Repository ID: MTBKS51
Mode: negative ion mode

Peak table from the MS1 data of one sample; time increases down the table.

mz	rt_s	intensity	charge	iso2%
164.897	1118	1.0e1	-	-
144.870	1118	5.1e0	-	-
151.913	1118	4.1e0	-	-
761.628	1118	3.0e0	-	-
420.776	1119	9.2e0	-	-
644.631	1119	3.0e0	-	-
145.930	1119	1.5e1	-	-
132.859	1119	4.4e0	-	-
408.791	1120	6.1e0	-	-
501.717	1120	3.0e0	-	-
218.870	1120	1.9e1	-	-
161.892	1120	9.0e0	-	-
115.924	1120	6.1e0	-	-
640.632	1120	3.0e0	-	-
146.939	1121	3.5e1	-	-
262.856	1121	2.1e1	-	-
162.984	1121	1.8e1	-	-
344.861	1121	5.1e0	-	-
263.867	1122	1.8e1	-	-
533.739	1122	3.0e0	-	-
454.761	1122	4.1e0	-	-
352.848	1123	1.5e1	-	-
235.927	1123	7.1e0	-	-
234.925	1123	5.1e0	-	-
163.937	1123	4.1e0	-	-
775.592	1123	3.0e0	-	-
162.887	1123	1.7e1	-	-
100.932	1123	1.0e1	-	-
129.885	1124	1.0e1	-	-
351.823	1124	6.1e0	-	-
117.937	1125	6.1e0	-	-
130.894	1125	4.1e0	-	-
217.858	1125	2.9e1	-	-
178.979	1125	1.6e1	-	-
174.883	1126	1.2e1	-	-
174.955	1126	4.9e0	-	-
129.934	1126	3.1e0	-	-
174.879	1126	2.1e1	-	-
116.927	1126	1.8e1	-	-
206.973	1127	2.5e1	-	-
158.896	1127	5.1e0	-	-
576.725	1127	5.1e0	-	-
132.864	1127	3.0e0	-	-
165.903	1127	5.7e0	-	-
190.928	1128	3.2e1	-	-
263.862	1128	2.3e1	-	-
118.995	1128	1.2e1	-	-
502.725	1128	3.0e0	-	-
160.896	1129	1.2e1	-	-
129.877	1129	8.1e0	-	-
100.950	1130	6.7e0	-	-
462.732	1130	3.0e0	-	-
188.931	1130	5.1e0	-	-
162.930	1131	4.1e0	-	-
336.861	1131	1.0e1	-	-
105.935	1132	9.1e0	-	-
146.888	1132	8.9e0	-	-
150.912	1132	8.1e0	-	-
262.857	1133	2.0e1	-	-
234.907	1133	6.1e0	-	-
102.950	1133	4.9e1	-	-
159.893	1133	1.1e1	-	-
132.877	1134	3.2e0	-	-
103.921	1135	1.8e1	-	-
274.856	1135	3.0e0	-	-
134.990	1135	1.6e1	-	-
194.902	1135	7.1e0	-	-
137.009	1136	5.5e1	-	-
182.900	1136	6.1e0	-	-
173.871	1137	2.5e1	-	-
218.868	1137	1.7e1	-	-
183.022	1137	1.7e1	-	-
178.979	1137	1.2e1	-	-
118.993	1137	6.7e0	-	-
150.915	1137	5.5e0	-	-
146.939	1137	3.0e1	-	-
116.930	1137	1.1e1	-	-
541.684	1137	5.1e0	-	-
128.936	1137	4.1e0	-	-
132.872	1137	3.9e0	-	-
393.770	1137	3.0e0	-	-
183.014	1138	1.6e1	-	-
100.940	1138	6.1e0	-	-
162.895	1139	2.1e1	-	-
146.893	1139	1.0e1	-	-
117.937	1140	6.1e0	-	-
229.022	1140	5.1e0	-	-
134.863	1140	3.0e0	-	-
178.975	1140	1.0e1	-	-
129.882	1141	8.1e0	-	-
190.928	1141	3.6e1	-	-
206.977	1142	2.0e1	-	-
210.946	1142	8.1e0	-	-
164.900	1143	7.1e0	-	-
440.830	1143	5.1e0	-	-
267.849	1143	3.0e0	-	-
190.924	1144	2.3e1	-	-
137.009	1144	5.0e1	-	-
146.943	1144	2.6e1	-	-
217.860	1144	1.5e1	-	-
469.777	1144	1.1e1	-	-
158.895	1144	9.1e0	-	-
424.763	1145	4.1e0	-	-
307.850	1145	1.9e1	-	-
134.987	1146	1.7e1	-	-
366.787	1146	6.1e0	-	-
620.028	1146	4.1e0	-	-
101.939	1146	8.1e0	-	-
229.018	1146	5.1e0	-	-
160.895	1147	1.5e1	-	-
145.934	1147	1.3e1	-	-
118.992	1147	1.1e1	-	-
129.882	1147	6.1e0	-	-
190.927	1148	2.7e1	-	-
165.919	1148	3.0e0	-	-
262.855	1148	1.5e1	-	-
150.916	1148	7.6e0	-	-
129.929	1149	3.0e0	-	-
145.931	1150	1.5e1	-	-
114.952	1150	5.1e0	-	-
261.880	1150	4.1e0	-	-
103.921	1150	1.4e1	-	-
210.952	1150	1.0e1	-	-
350.830	1151	3.0e0	-	-
162.896	1151	2.0e1	-	-
395.804	1151	4.1e0	-	-
173.868	1152	1.9e1	-	-
178.840	1152	4.1e0	-	-
388.799	1152	4.1e0	-	-
159.896	1152	1.3e1	-	-
178.974	1152	9.3e0	-	-
105.932	1152	5.1e0	-	-
190.931	1153	1.6e1	-	-
105.939	1153	6.7e0	-	-
344.853	1153	4.1e0	-	-
206.976	1154	2.1e1	-	-
134.991	1154	1.7e1	-	-
217.863	1154	1.2e1	-	-
180.899	1154	5.1e0	-	-
144.934	1154	4.1e0	-	-
162.984	1154	1.5e1	-	-
156.898	1154	8.9e0	-	-
118.993	1155	1.0e1	-	-
195.915	1155	6.1e0	-	-
183.014	1155	2.2e1	-	-
190.928	1156	2.7e1	-	-
173.873	1156	2.4e1	-	-
138.012	1156	4.1e0	-	-
352.856	1156	7.7e0	-	-
178.980	1157	1.6e1	-	-
117.933	1157	7.1e0	-	-
174.883	1158	1.2e1	-	-
210.952	1158	7.1e0	-	-
469.768	1158	1.3e1	-	-
101.946	1158	4.8e0	-	-
158.900	1159	5.9e0	-	-
138.018	1159	4.1e0	-	-
263.865	1159	2.1e1	-	-
146.940	1160	2.2e1	-	-
105.935	1160	1.0e1	-	-
235.926	1160	7.1e0	-	-
146.896	1161	8.7e0	-	-
134.985	1161	1.4e1	-	-
116.930	1162	1.5e1	-	-
156.894	1162	1.1e1	-	-
112.988	1162	6.1e0	-	-
148.905	1162	4.1e0	-	-
217.865	1162	1.5e1	-	-
190.932	1163	1.9e1	-	-
132.870	1163	8.1e0	-	-
100.929	1163	7.1e0	-	-
336.849	1163	6.1e0	-	-
379.778	1164	5.1e0	-	-
307.860	1164	6.1e0	-	-
146.885	1165	5.1e0	-	-
352.854	1165	1.3e1	-	-
270.862	1168	5.1e0	-	-
